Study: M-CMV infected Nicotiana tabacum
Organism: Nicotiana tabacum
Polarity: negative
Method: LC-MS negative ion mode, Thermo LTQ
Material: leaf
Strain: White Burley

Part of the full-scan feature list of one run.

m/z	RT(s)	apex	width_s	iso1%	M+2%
736.4	144	1.1e3	2	-	-
386.1	144	9.8e2	5	-	-
414.4	144	8.3e2	3	-	-
342.2	144	7.6e2	5	-	-
323.0	145	2.5e3	3	-	-
412.2	145	9.3e2	3	-	-
474.1	145	8.1e2	4	-	-
371.3	145	8.1e2	4	-	-
322.2	145	7.5e2	3	-	-
420.3	145	7.5e2	4	-	-
321.2	145	1.2e3	3	-	-
365.2	145	8.2e2	4	-	-
362.2	145	7.2e2	3	-	-
292.2	145	6.5e2	4	-	-
239.0	146	1.2e3	12	-	-
367.1	146	1.1e3	2	-	-
388.5	146	8.4e2	7	-	-
232.0	146	1.2e3	3	-	-
441.3	146	1.0e3	3	46	-
267.1	146	9.9e2	14	-	-
486.2	147	2.0e3	2	49	-
433.2	147	1.5e3	3	-	-
307.1	147	1.2e3	2	-	-
236.3	147	1.2e3	5	-	-
458.3	147	1.0e3	2	-	-
246.3	147	1.0e3	6	-	-
329.1	147	7.7e2	4	-	-
405.1	147	7.0e2	9	-	-
363.2	147	1.0e3	4	-	-
399.4	147	7.7e2	4	-	-
298.2	148	1.7e3	2	-	-
311.2	148	1.1e3	4	-	-
344.3	148	1.1e3	3	-	-
301.2	148	8.9e2	6	-	-
537.3	148	7.3e2	3	-	-
235.0	148	1.7e3	2	-	-
206.0	148	1.5e3	3	-	-
393.3	148	1.1e3	3	-	-
306.2	148	8.8e2	4	-	-
284.3	149	2.2e3	6	-	-
